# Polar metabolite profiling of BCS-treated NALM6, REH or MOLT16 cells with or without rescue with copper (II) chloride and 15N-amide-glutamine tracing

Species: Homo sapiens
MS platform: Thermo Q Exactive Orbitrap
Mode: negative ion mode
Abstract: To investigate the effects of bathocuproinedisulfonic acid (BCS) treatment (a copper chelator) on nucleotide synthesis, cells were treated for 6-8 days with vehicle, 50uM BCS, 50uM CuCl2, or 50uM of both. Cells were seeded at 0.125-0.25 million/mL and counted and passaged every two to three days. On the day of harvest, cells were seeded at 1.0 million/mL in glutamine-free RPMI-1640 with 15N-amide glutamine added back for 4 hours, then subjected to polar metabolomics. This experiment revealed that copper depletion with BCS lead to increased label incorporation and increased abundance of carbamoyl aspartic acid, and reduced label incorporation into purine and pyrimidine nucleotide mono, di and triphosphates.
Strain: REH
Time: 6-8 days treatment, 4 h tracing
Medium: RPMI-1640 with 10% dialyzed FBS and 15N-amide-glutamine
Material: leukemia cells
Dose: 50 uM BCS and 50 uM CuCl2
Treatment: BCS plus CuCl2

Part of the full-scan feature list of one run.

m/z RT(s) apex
94.981 19 3.7e6
94.981 26 3.6e6
94.981 47 3.9e6
94.981 56 3.8e6
106.042 73 3.0e6
94.981 82 4.0e6
283.265 106 4.5e6
847.002 107 1.1e7
255.234 107 6.6e6
333.014 114 1.5e7
306.986 114 1.2e7
350.976 114 6.2e6
293.177 114 5.2e6
379.007 115 1.3e8
422.997 115 1.3e8
226.019 115 5.0e7
153.998 115 3.6e7
847.001 115 1.1e7
242.014 115 8.2e6
547.964 115 5.2e6
332.007 115 3.0e6
547.965 119 6.3e6
94.981 123 4.9e6
155.987 145 1.2e7
161.037 145 2.8e6
199.977 145 2.8e6
135.058 147 2.3e8
237.053 147 1.5e7
165.068 147 1.4e7
121.042 147 1.1e7
149.037 147 6.4e6
475.112 147 4.8e6
661.057 147 3.3e6
94.981 151 4.5e6
259.031 154 5.8e7
222.983 154 6.1e6
446.972 154 3.5e6
381.982 154 3.3e6
260.029 155 4.3e6
170.003 162 4.8e6
303.498 164 3.5e6
136.061 165 4.9e6
121.042 165 3.9e6
222.983 184 9.1e6
446.972 184 6.2e6
94.981 193 4.9e6
410.961 197 3.3e7
148.996 197 2.9e7
458.910 197 2.9e7
121.001 197 6.2e6
167.995 197 5.5e6
319.970 197 5.3e6
170.011 197 4.1e6
150.003 197 3.2e6
124.993 206 3.2e6
106.042 207 4.3e6
126.970 209 1.1e7
365.975 210 2.0e7
222.983 210 7.7e6
459.913 210 5.0e6
460.905 210 4.6e6
429.936 210 3.8e6
274.985 210 3.7e6
446.972 210 2.8e6
178.993 212 4.4e7
129.021 212 3.1e7
135.058 212 1.3e7
94.981 212 5.1e6
111.010 212 4.6e6
124.996 212 4.3e6
101.025 212 4.0e6
228.952 218 1.3e7
99.009 218 3.2e6
184.962 219 7.1e7
154.965 219 3.6e7
126.970 219 1.5e7
142.965 219 4.7e6
156.960 219 3.3e6
124.996 221 5.5e6
124.996 225 6.6e6
426.938 226 2.4e8
458.910 226 1.5e7
382.948 226 3.4e6
110.993 226 2.1e7
338.958 226 1.6e7
292.965 226 1.5e7
276.988 226 1.4e7
822.911 226 6.2e6
124.000 226 3.5e6
213.983 232 3.9e6
153.994 234 6.6e6
822.912 237 1.3e7
338.958 237 1.2e7
87.885 237 8.9e6
151.982 237 4.4e6
321.985 237 3.1e6
87.884 237 3.1e6
106.997 237 3.0e6
394.758 237 2.9e6
277.944 239 3.9e6
335.017 239 3.3e6
625.950 241 2.8e6
110.993 241 5.0e7
122.993 241 4.4e7
121.001 241 4.9e6
167.006 244 5.8e6
138.970 245 2.8e6
110.993 247 6.0e7
140.983 247 1.5e7
123.011 247 3.4e6
153.994 248 9.6e6
258.089 248 4.0e6
87.885 250 8.5e6
822.911 250 7.1e6
289.954 250 3.2e6
82.996 250 2.8e6
106.997 251 4.1e6
229.960 254 6.7e6
138.992 254 5.5e6
110.993 255 6.0e7
306.967 257 2.9e6
175.983 257 2.8e6
258.089 263 5.9e6
382.966 263 4.7e6
87.997 263 3.4e6
122.993 264 6.2e7
106.997 266 5.6e6
257.876 266 3.4e6
162.003 267 5.4e6
822.912 267 4.0e6
110.993 268 6.8e7
153.994 268 1.1e7
257.960 268 4.2e6
206.991 268 3.3e6
151.982 270 8.0e6
257.871 270 7.3e6
794.936 270 6.4e6
234.970 270 4.1e6
207.983 270 3.2e6
154.997 270 2.8e6
138.990 271 6.9e6
258.089 271 5.2e6
197.978 271 3.7e6
258.008 271 3.1e6
164.990 273 5.1e6
205.975 273 3.1e6
277.991 273 3.0e6
153.994 274 1.4e7
226.010 274 6.3e6
123.996 276 6.0e6
138.982 276 2.9e6
110.993 277 6.7e7
258.095 277 6.2e6
197.482 277 5.0e6
198.003 277 3.9e6
124.000 279 8.2e6
258.008 279 3.1e6
87.997 279 2.9e6
625.950 279 2.9e6
394.755 280 4.0e6
175.487 280 3.7e6
107.993 283 9.4e6
261.975 283 4.7e6
94.996 283 4.5e6
106.997 284 5.9e6
234.986 284 3.9e6
258.090 286 6.3e6
110.993 289 6.3e7
306.968 290 4.8e6
87.997 290 3.9e6
154.998 290 2.8e6
153.994 292 1.0e7
261.996 292 4.9e6
138.993 293 3.8e6
110.993 295 6.8e7
233.982 295 2.8e7
218.991 295 3.0e6
212.019 295 2.8e6
258.095 296 6.5e6
395.179 296 2.9e6
153.994 297 1.3e7
151.982 299 1.0e7
87.997 299 4.3e6
260.981 300 4.5e7
204.980 300 1.0e7
106.997 300 5.7e6
184.024 300 3.7e6
243.986 300 3.1e6
122.993 302 6.9e7
258.089 302 5.9e6
175.983 302 3.7e6
212.019 302 3.0e6
185.970 303 5.5e6
87.997 303 4.9e6
202.988 303 4.3e6
261.991 303 3.3e6
229.987 305 3.2e8
138.021 305 3.5e7
172.024 305 1.2e7
230.982 305 1.2e7
212.985 305 8.2e6
258.004 305 6.0e6
306.967 305 4.2e6
205.975 305 3.8e6
154.998 305 3.3e6
110.993 306 7.5e7
139.991 306 3.6e7
232.974 306 3.5e7
257.996 306 2.6e7
199.011 306 2.2e7
198.991 306 1.7e7
216.980 306 1.5e7
135.988 306 8.9e6
257.956 306 3.8e6
262.984 306 2.8e6
261.219 307 4.0e6
228.997 307 3.7e6
140.983 308 2.6e7
257.964 308 1.0e7
214.988 308 5.4e6
138.988 309 5.2e8
169.993 309 1.7e8
174.985 309 3.0e7
227.006 309 2.4e7
154.986 309 1.1e7
153.994 309 1.1e7
201.993 309 9.9e6
275.973 309 7.3e6
225.998 309 4.5e6
112.989 309 4.3e6
352.971 310 1.7e7
124.996 310 1.4e7
228.979 310 8.3e6
155.994 312 1.4e7
106.997 312 6.2e6
174.003 312 4.4e6
259.970 312 3.8e6
790.939 313 5.4e8
87.885 313 2.5e7
794.936 313 1.3e7
394.760 313 5.1e6
394.916 313 2.9e6
139.025 313 2.8e6
153.994 315 1.2e7
301.012 315 7.3e6
98.743 315 6.0e6
277.990 315 4.5e6
228.009 315 2.9e6
110.993 316 6.6e7
217.987 316 1.4e7
171.016 316 8.3e6
258.094 316 7.6e6
256.974 316 7.0e6
257.876 316 5.8e6
232.987 316 5.5e6
395.174 316 4.8e6
94.996 316 4.5e6
261.974 316 4.1e6
257.869 316 4.1e6
395.008 316 3.7e6
304.979 317 1.1e7
168.985 318 1.3e7
258.000 318 9.2e6
189.993 318 5.9e6
175.487 318 5.0e6
206.991 318 4.2e6
214.996 319 4.0e6
257.982 321 3.6e9
350.976 321 1.9e8
273.977 321 7.4e7
231.983 321 3.0e7
205.988 321 2.8e7
258.979 321 1.1e7
175.011 321 7.5e6
87.996 321 3.4e6
198.015 321 3.0e6
123.988 322 4.3e6
321.985 322 3.5e6
306.986 324 6.5e8
397.964 324 4.0e7
193.009 324 1.4e7
153.994 324 1.2e7
151.982 324 9.4e6
201.003 324 5.4e6
94.996 324 4.8e6
395.008 324 3.5e6
308.991 325 7.8e6
155.002 325 2.2e7
257.971 325 2.2e7
258.095 325 6.3e6
212.019 325 3.6e6
124.988 326 4.4e6
353.975 326 4.2e6
164.019 326 3.9e6
197.978 326 3.6e6
175.983 326 2.9e6
260.988 328 3.5e7
215.996 328 9.0e6
235.978 328 3.3e6
200.014 328 2.9e6
110.993 329 7.3e7
231.990 329 3.6e7
257.968 329 2.4e7
305.971 329 6.1e6
121.001 329 3.3e6
206.991 329 3.3e6
139.025 329 3.1e6
257.993 331 1.9e7
245.982 331 1.8e7
277.976 331 7.2e6
257.960 331 6.2e6
262.989 331 4.2e6
258.025 331 3.5e6
258.008 331 3.3e6
394.923 331 3.3e6
168.047 331 3.1e6
257.936 331 3.1e6
226.010 332 6.7e6
394.755 332 5.1e6
625.951 333 4.5e6
351.979 334 2.8e7
203.996 334 1.0e7
139.987 334 4.0e6
259.978 335 3.2e8
275.980 335 7.1e7
242.983 335 2.5e7
274.981 335 1.1e7
244.974 335 1.1e7
197.988 335 1.9e8
169.993 335 1.7e8
196.980 335 4.2e7
230.991 335 3.8e7
124.000 335 1.1e7
162.003 335 8.1e6
134.009 335 4.8e6
260.993 336 3.0e7
398.957 336 5.0e6
394.966 337 2.8e9
153.998 337 3.1e8
152.990 337 2.2e8
791.942 337 1.6e8
307.990 337 8.1e7
110.993 337 6.7e7
308.982 337 5.7e7
276.988 337 3.9e7
200.019 337 3.2e7
87.884 337 6.8e6
87.997 337 6.1e6
398.968 337 5.2e6
395.173 337 5.1e6
177.980 337 4.9e6
197.482 337 4.2e6
258.008 337 3.5e6
213.993 338 2.5e7
151.982 338 9.6e6
306.967 338 4.9e6
307.004 338 4.4e6
207.983 338 3.5e6
188.985 338 3.3e6
394.764 339 3.1e6
258.000 339 8.3e6
198.003 339 4.8e6
259.970 339 4.1e6
175.487 339 4.0e6
257.876 339 2.9e6
241.975 339 2.8e6
303.975 341 6.2e7
261.981 341 3.0e7
228.014 341 1.7e7
199.984 341 1.0e7
173.008 341 3.0e6
382.966 342 2.9e6
277.996 344 5.6e6
321.985 344 5.1e6
213.983 344 4.1e6
394.753 345 3.6e6
306.967 345 3.1e6
258.095 345 3.0e6
272.003 347 3.9e6
80.965 347 2.8e6
151.982 348 4.4e6
89.025 348 3.3e6
213.983 351 4.3e7
182.011 351 9.9e6
245.972 351 9.1e6
154.983 351 4.0e6
185.988 351 3.9e6
130.089 351 3.6e6
416.948 352 3.0e6
181.993 353 1.3e7
138.004 353 1.0e7
426.938 353 8.6e6
153.994 353 5.3e6
87.885 353 5.0e6
167.006 354 4.8e6
175.026 354 3.1e6
106.997 354 3.0e6
321.985 357 2.8e6
396.961 361 1.6e8
426.938 361 1.1e7
